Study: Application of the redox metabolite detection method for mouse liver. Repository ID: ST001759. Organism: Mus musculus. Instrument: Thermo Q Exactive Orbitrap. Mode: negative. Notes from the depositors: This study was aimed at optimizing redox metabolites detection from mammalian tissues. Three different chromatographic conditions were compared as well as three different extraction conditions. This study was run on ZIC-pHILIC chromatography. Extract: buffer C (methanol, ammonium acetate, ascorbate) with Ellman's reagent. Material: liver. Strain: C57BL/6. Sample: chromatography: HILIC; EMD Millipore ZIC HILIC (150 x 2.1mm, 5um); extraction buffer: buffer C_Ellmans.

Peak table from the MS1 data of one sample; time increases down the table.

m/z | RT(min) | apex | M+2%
353.036 | 7.80 | 1.9e5 | -
357.032 | 7.80 | 1.2e5 | -
164.562 | 7.80 | 6.2e4 | -
226.977 | 7.80 | 5.5e4 | -
246.962 | 7.80 | 4.4e4 | -
349.039 | 7.82 | 1.3e5 | -
167.014 | 7.83 | 7.0e4 | -
134.895 | 7.83 | 5.5e4 | -
222.981 | 7.83 | 5.1e4 | -
330.131 | 7.85 | 1.8e5 | -
135.971 | 7.85 | 5.7e5 | -
145.051 | 7.85 | 9.4e4 | -
266.999 | 7.85 | 6.4e4 | -
124.015 | 7.85 | 3.8e4 | -
224.980 | 7.87 | 1.5e5 | -
96.970 | 7.88 | 3.7e5 | -
220.983 | 7.88 | 1.3e5 | -
369.099 | 7.88 | 8.8e4 | -
356.056 | 7.88 | 6.3e4 | -
228.009 | 7.88 | 4.4e4 | -
173.082 | 7.88 | 4.3e4 | -
362.986 | 7.88 | 4.1e4 | -
562.994 | 7.90 | 3.4e5 | -
260.993 | 7.90 | 1.7e5 | -
364.991 | 7.90 | 1.2e5 | -
426.937 | 7.90 | 1.1e5 | -
416.947 | 7.90 | 9.3e4 | -
350.975 | 7.90 | 7.1e4 | -
229.987 | 7.90 | 6.9e4 | -
584.977 | 7.90 | 5.9e4 | -
481.972 | 7.90 | 5.8e4 | -
275.013 | 7.90 | 5.5e4 | -
321.985 | 7.90 | 5.4e4 | -
556.071 | 7.90 | 4.3e4 | -
362.042 | 7.90 | 3.7e4 | -
334.047 | 7.90 | 4.1e5 | -
359.049 | 7.90 | 2.4e5 | -
160.992 | 7.90 | 1.8e5 | -
132.868 | 7.90 | 1.7e5 | -
363.038 | 7.90 | 1.6e5 | -
168.018 | 7.90 | 1.5e5 | -
138.986 | 7.90 | 1.2e5 | -
288.145 | 7.90 | 9.2e4 | -
351.074 | 7.90 | 8.5e4 | -
170.028 | 7.90 | 4.7e4 | -
160.098 | 7.90 | 4.4e4 | -
355.052 | 7.92 | 4.2e5 | -
306.052 | 7.93 | 2.9e5 | -
337.059 | 7.93 | 1.7e5 | -
248.700 | 7.93 | 1.1e5 | -
381.543 | 7.93 | 9.2e4 | -
167.014 | 7.93 | 5.6e4 | -
414.540 | 7.93 | 5.2e4 | -
201.052 | 7.93 | 5.1e4 | -
222.098 | 7.95 | 2.1e5 | -
344.036 | 7.95 | 1.6e5 | -
234.697 | 7.95 | 1.5e5 | -
146.082 | 7.95 | 1.4e5 | -
196.075 | 7.95 | 1.4e5 | -
333.069 | 7.95 | 1.1e5 | -
321.044 | 7.95 | 7.2e4 | -
325.041 | 7.95 | 5.8e4 | -
382.551 | 7.95 | 5.5e4 | -
305.082 | 7.98 | 1.7e5 | -
303.058 | 7.98 | 1.5e5 | -
315.023 | 7.98 | 1.4e5 | -
830.104 | 7.98 | 7.3e4 | -
135.024 | 7.98 | 6.2e4 | -
485.020 | 7.98 | 6.0e4 | -
160.842 | 7.98 | 4.5e4 | -
365.557 | 7.98 | 4.4e4 | -
198.072 | 7.98 | 4.1e4 | -
241.094 | 7.98 | 3.7e4 | -
98.967 | 8.00 | 2.1e5 | -
195.811 | 8.00 | 1.4e5 | -
184.961 | 8.00 | 1.2e5 | -
199.805 | 8.00 | 9.4e4 | -
255.364 | 8.00 | 5.1e4 | -
158.119 | 8.00 | 4.5e4 | -
235.031 | 8.00 | 4.3e4 | -
211.001 | 8.00 | 4.1e4 | -
393.536 | 8.00 | 4.1e4 | -
413.072 | 8.02 | 4.1e4 | -
96.970 | 8.03 | 4.8e5 | -
115.004 | 8.03 | 2.7e5 | -
309.046 | 8.03 | 2.1e5 | -
106.996 | 8.03 | 1.9e5 | -
94.925 | 8.03 | 5.8e4 | -
136.863 | 8.03 | 5.3e4 | -
278.057 | 8.05 | 4.0e5 | -
142.999 | 8.05 | 2.9e5 | -
208.986 | 8.05 | 2.8e5 | -
327.057 | 8.05 | 2.6e5 | -
309.064 | 8.05 | 2.2e5 | 9
173.093 | 8.05 | 1.6e5 | -
320.998 | 8.05 | 1.3e5 | 13
92.928 | 8.05 | 1.1e5 | -
210.983 | 8.05 | 9.5e4 | -
308.067 | 8.05 | 7.1e4 | -
419.092 | 8.05 | 6.4e4 | -
313.024 | 8.05 | 5.5e4 | -
194.986 | 8.05 | 4.4e4 | -
306.985 | 8.07 | 3.4e5 | -
323.079 | 8.07 | 1.3e5 | -
99.009 | 8.08 | 2.9e5 | -
338.973 | 8.08 | 2.1e5 | 14
197.808 | 8.08 | 1.5e5 | -
192.989 | 8.08 | 1.3e5 | -
226.013 | 8.08 | 1.1e5 | -
239.004 | 8.08 | 1.1e5 | -
441.073 | 8.08 | 8.0e4 | 35
396.933 | 8.08 | 4.8e4 | -
103.999 | 8.08 | 4.8e4 | -
182.988 | 8.08 | 4.0e4 | -
127.076 | 8.08 | 4.0e4 | -
245.114 | 8.10 | 2.2e5 | -
293.049 | 8.10 | 6.0e4 | -
255.367 | 8.10 | 4.5e4 | -
180.991 | 8.10 | 8.3e4 | -
209.030 | 8.10 | 5.8e4 | -
289.037 | 8.10 | 4.7e4 | -
185.082 | 8.10 | 4.4e4 | -
303.002 | 8.12 | 5.4e4 | -
169.992 | 8.15 | 4.7e5 | -
260.993 | 8.15 | 2.5e5 | -
212.002 | 8.15 | 1.9e5 | -
181.992 | 8.15 | 1.1e5 | -
185.969 | 8.15 | 1.1e5 | -
182.010 | 8.15 | 1.1e5 | -
214.996 | 8.15 | 9.4e4 | -
325.095 | 8.15 | 7.6e4 | -
267.025 | 8.15 | 6.9e4 | -
213.982 | 8.15 | 6.4e4 | -
496.995 | 8.15 | 6.0e4 | -
315.057 | 8.15 | 5.5e4 | -
171.066 | 8.15 | 5.4e4 | -
137.025 | 8.15 | 5.4e4 | -
166.015 | 8.15 | 4.9e4 | -
157.012 | 8.15 | 4.3e4 | -
165.997 | 8.15 | 4.3e4 | -
405.097 | 8.15 | 4.3e4 | -
154.963 | 8.15 | 4.2e4 | -
123.056 | 8.15 | 3.9e4 | -
93.019 | 8.15 | 3.8e4 | -
115.004 | 8.18 | 3.3e5 | -
102.056 | 8.18 | 1.8e5 | -
546.958 | 8.18 | 1.4e5 | 16
123.902 | 8.18 | 9.2e4 | -
426.938 | 8.18 | 8.1e4 | -
291.036 | 8.18 | 7.6e4 | -
362.994 | 8.18 | 3.9e4 | -
157.037 | 8.20 | 1.6e5 | -
353.090 | 8.20 | 4.2e4 | -
573.085 | 8.22 | 3.4e5 | -
285.536 | 8.23 | 5.4e5 | -
134.047 | 8.23 | 2.7e5 | -
426.071 | 8.23 | 4.4e4 | -
437.026 | 8.25 | 2.5e5 | 4
337.042 | 8.25 | 1.1e5 | -
144.006 | 8.25 | 1.0e5 | -
574.086 | 8.25 | 8.6e4 | -
274.130 | 8.27 | 7.1e4 | -
110.991 | 8.28 | 5.2e5 | -
334.047 | 8.28 | 3.0e5 | -
594.063 | 8.28 | 1.6e5 | -
286.038 | 8.28 | 1.5e5 | -
425.569 | 8.28 | 1.4e5 | -
279.053 | 8.28 | 1.0e5 | -
277.944 | 8.28 | 9.7e4 | -
283.069 | 8.28 | 8.7e4 | -
123.999 | 8.28 | 8.1e4 | -
116.960 | 8.28 | 6.5e4 | -
664.120 | 8.28 | 6.2e4 | -
145.062 | 8.28 | 5.5e4 | -
226.039 | 8.28 | 4.9e4 | -
346.057 | 8.28 | 4.1e4 | -
321.985 | 8.30 | 5.2e5 | -
275.979 | 8.30 | 2.9e5 | -
303.975 | 8.30 | 2.8e5 | -
481.972 | 8.30 | 2.6e5 | -
273.976 | 8.30 | 2.3e5 | -
363.038 | 8.30 | 1.8e5 | -
562.995 | 8.30 | 4.6e4 | -
276.987 | 8.30 | 5.4e5 | -
364.991 | 8.30 | 5.1e5 | -
416.947 | 8.30 | 5.0e5 | -
138.020 | 8.30 | 3.8e5 | -
362.994 | 8.30 | 3.5e5 | -
116.072 | 8.30 | 3.3e5 | -
275.013 | 8.30 | 3.1e5 | -
86.000 | 8.30 | 2.8e5 | -
100.986 | 8.30 | 2.7e5 | -
531.943 | 8.30 | 2.7e5 | -
122.991 | 8.30 | 2.5e5 | -
277.996 | 8.30 | 2.3e5 | -
398.957 | 8.30 | 2.0e5 | -
461.983 | 8.30 | 2.0e5 | -
261.980 | 8.30 | 1.7e5 | -
586.993 | 8.30 | 1.4e5 | -
178.992 | 8.30 | 1.3e5 | -
343.968 | 8.30 | 1.2e5 | -
410.959 | 8.30 | 9.9e4 | -
267.073 | 8.30 | 9.8e4 | -
137.967 | 8.30 | 7.4e4 | -
852.151 | 8.30 | 7.2e4 | -
148.994 | 8.30 | 7.0e4 | -
164.072 | 8.30 | 5.8e4 | -
331.556 | 8.30 | 5.6e4 | -
309.916 | 8.30 | 5.2e4 | -
122.968 | 8.30 | 4.9e4 | -
94.993 | 8.30 | 4.9e4 | -
641.018 | 8.30 | 4.7e4 | -
297.883 | 8.33 | 9.1e4 | -
203.054 | 8.33 | 5.6e4 | -
228.932 | 8.33 | 4.2e4 | -
182.964 | 8.35 | 1.5e5 | -
156.943 | 8.35 | 5.9e4 | -
140.978 | 8.35 | 4.2e4 | -
426.938 | 8.38 | 1.9e5 | -
229.987 | 8.38 | 1.2e5 | -
350.976 | 8.38 | 1.0e5 | -
276.988 | 8.38 | 8.5e4 | -
321.985 | 8.38 | 6.4e4 | -
275.013 | 8.38 | 6.2e4 | -
188.939 | 8.38 | 5.7e4 | -
102.020 | 8.38 | 5.1e4 | -
159.542 | 8.38 | 5.1e4 | -
335.043 | 8.38 | 4.7e4 | -
213.186 | 8.38 | 4.5e4 | -
398.956 | 8.38 | 4.3e4 | -
111.009 | 8.40 | 2.6e5 | -
90.971 | 8.40 | 1.3e5 | -
159.066 | 8.40 | 4.2e4 | -
254.015 | 8.42 | 2.2e5 | -
320.093 | 8.43 | 5.5e5 | -
174.041 | 8.43 | 1.5e5 | -
112.986 | 8.43 | 9.1e4 | -
347.026 | 8.43 | 7.3e4 | -
342.075 | 8.43 | 6.0e4 | -
236.005 | 8.43 | 4.2e4 | -
458.903 | 8.45 | 4.8e4 | -
141.980 | 8.45 | 3.8e5 | -
376.137 | 8.45 | 2.7e5 | -
295.885 | 8.45 | 1.1e5 | -
369.121 | 8.45 | 1.1e5 | -
397.116 | 8.45 | 5.9e4 | -
169.014 | 8.45 | 4.7e4 | -
368.125 | 8.45 | 4.2e4 | -
353.073 | 8.47 | 8.3e4 | -
383.047 | 8.47 | 5.5e4 | -
71.014 | 8.48 | 5.6e5 | -
138.986 | 8.48 | 2.7e5 | -
217.029 | 8.48 | 2.4e5 | -
229.987 | 8.48 | 1.9e5 | -
283.030 | 8.48 | 1.8e5 | -
110.991 | 8.48 | 9.6e4 | -
216.036 | 8.48 | 7.0e4 | -
321.096 | 8.48 | 7.0e4 | -
343.967 | 8.48 | 6.0e4 | -
132.067 | 8.48 | 5.5e4 | -
99.045 | 8.48 | 4.9e4 | -
371.020 | 8.48 | 4.8e4 | -
463.093 | 8.48 | 4.5e4 | -
226.039 | 8.48 | 4.5e4 | -
302.959 | 8.48 | 4.4e4 | -
93.019 | 8.48 | 4.3e4 | -
95.935 | 8.48 | 4.0e4 | -
185.082 | 8.48 | 3.7e4 | -
426.937 | 8.50 | 3.6e5 | 13
416.947 | 8.50 | 3.0e5 | -
260.993 | 8.50 | 2.5e5 | -
364.991 | 8.50 | 1.5e5 | -
276.987 | 8.50 | 1.3e5 | -
350.976 | 8.50 | 1.1e5 | -
362.994 | 8.50 | 8.1e4 | -
321.985 | 8.50 | 7.7e4 | -
275.013 | 8.50 | 7.7e4 | -
586.993 | 8.50 | 5.9e4 | -
398.956 | 8.50 | 5.9e4 | -
584.977 | 8.50 | 5.0e4 | -
335.043 | 8.50 | 5.0e4 | -
277.996 | 8.50 | 4.9e4 | -
261.981 | 8.50 | 4.3e4 | -
432.921 | 8.50 | 4.2e4 | -
410.960 | 8.50 | 4.2e4 | -
266.151 | 8.50 | 3.9e4 | -
273.976 | 8.50 | 3.8e4 | -
169.992 | 8.50 | 4.4e5 | -
323.079 | 8.50 | 1.7e5 | -
155.993 | 8.50 | 1.0e5 | -
351.074 | 8.50 | 9.7e4 | -
385.117 | 8.50 | 8.8e4 | -
242.052 | 8.50 | 7.6e4 | -
178.992 | 8.50 | 6.5e4 | -
322.083 | 8.50 | 4.6e4 | -
363.080 | 8.50 | 3.8e4 | -
241.145 | 8.50 | 3.8e4 | -
358.025 | 8.53 | 1.6e5 | -
141.017 | 8.53 | 1.1e5 | -
83.014 | 8.53 | 1.1e5 | -
239.115 | 8.53 | 5.5e4 | -
189.004 | 8.53 | 5.0e4 | -
413.111 | 8.53 | 5.0e4 | -
369.110 | 8.53 | 4.9e4 | -
87.009 | 8.55 | 4.6e5 | -
194.978 | 8.55 | 7.4e4 | -
282.034 | 8.55 | 5.1e4 | -
171.066 | 8.55 | 4.8e4 | -
479.089 | 8.55 | 4.8e4 | -
220.147 | 8.55 | 4.2e4 | -
185.118 | 8.55 | 4.1e4 | -
153.017 | 8.58 | 1.1e5 | -
388.082 | 8.58 | 6.7e4 | -
92.022 | 8.58 | 5.3e4 | -
111.045 | 8.58 | 5.2e4 | -
257.026 | 8.58 | 4.4e4 | -
85.029 | 8.60 | 5.1e5 | -
75.009 | 8.60 | 3.0e5 | -
299.025 | 8.60 | 2.0e5 | -
195.066 | 8.60 | 1.7e5 | -
260.992 | 8.60 | 1.5e5 | -
168.012 | 8.60 | 1.4e5 | -
367.069 | 8.60 | 1.3e5 | -
339.075 | 8.60 | 9.4e4 | -
591.024 | 8.60 | 8.8e4 | -
221.047 | 8.60 | 8.1e4 | -
135.045 | 8.60 | 6.0e4 | -
140.984 | 8.60 | 5.4e4 | -
99.045 | 8.60 | 5.2e4 | -
245.013 | 8.60 | 4.4e4 | -
443.122 | 8.60 | 4.4e4 | -
113.061 | 8.60 | 4.3e4 | -
287.011 | 8.62 | 2.5e5 | -
259.985 | 8.62 | 1.7e5 | -
364.992 | 8.62 | 8.4e4 | -
276.987 | 8.62 | 7.6e4 | -
308.099 | 8.63 | 4.2e5 | -
413.092 | 8.63 | 3.2e5 | -
217.033 | 8.63 | 3.2e5 | -
76.970 | 8.63 | 2.9e5 | -
426.938 | 8.63 | 2.7e5 | 12
165.019 | 8.63 | 2.4e5 | -
370.088 | 8.63 | 1.2e5 | -
229.987 | 8.63 | 9.8e4 | -
121.041 | 8.63 | 8.6e4 | -
196.979 | 8.63 | 7.2e4 | -
103.040 | 8.63 | 7.1e4 | -
402.103 | 8.63 | 4.7e4 | -
362.993 | 8.63 | 4.6e4 | -
397.018 | 8.63 | 4.5e4 | -
453.092 | 8.63 | 4.4e4 | -
136.040 | 8.63 | 4.4e4 | -
299.036 | 8.63 | 4.3e4 | -
459.326 | 8.63 | 4.1e4 | -
347.060 | 8.63 | 3.8e4 | -
321.985 | 8.63 | 3.7e4 | -
410.075 | 8.65 | 5.7e4 | -
405.089 | 8.65 | 1.6e5 | -
563.165 | 8.65 | 1.4e5 | -
74.991 | 8.65 | 8.6e4 | -
394.081 | 8.65 | 7.2e4 | -
433.066 | 8.65 | 6.6e4 | -
312.172 | 8.65 | 6.4e4 | -
298.029 | 8.65 | 5.7e4 | -
587.145 | 8.65 | 5.6e4 | -
549.112 | 8.65 | 4.8e4 | -
169.087 | 8.65 | 4.2e4 | -
571.095 | 8.65 | 4.0e4 | -
387.079 | 8.68 | 4.3e5 | -
124.040 | 8.68 | 8.1e4 | -
417.071 | 8.68 | 7.1e4 | -
154.087 | 8.68 | 6.3e4 | -
148.033 | 8.68 | 5.5e4 | -
354.058 | 8.70 | 1.3e5 | -
359.120 | 8.70 | 4.2e5 | -
195.067 | 8.70 | 1.7e5 | -
348.025 | 8.70 | 9.4e4 | -
146.025 | 8.70 | 7.9e4 | -
141.019 | 8.70 | 6.4e4 | -
372.103 | 8.70 | 4.4e4 | -
277.145 | 8.70 | 4.2e4 | -
137.025 | 8.70 | 4.0e4 | -
118.051 | 8.73 | 6.4e5 | -
75.009 | 8.73 | 2.8e5 | -
368.089 | 8.73 | 2.4e5 | -
83.014 | 8.73 | 2.3e5 | -
298.115 | 8.73 | 1.7e5 | -
219.071 | 8.73 | 1.7e5 | -
151.040 | 8.73 | 1.3e5 | -
397.080 | 8.73 | 1.1e5 | -
194.977 | 8.73 | 1.0e5 | -
157.087 | 8.73 | 9.4e4 | -
375.115 | 8.73 | 7.8e4 | -
155.108 | 8.73 | 7.5e4 | -
267.072 | 8.73 | 6.2e4 | -
144.038 | 8.73 | 5.9e4 | -
277.033 | 8.73 | 5.5e4 | -
250.145 | 8.73 | 4.9e4 | -
439.149 | 8.75 | 4.6e5 | -
413.075 | 8.75 | 8.1e4 | -
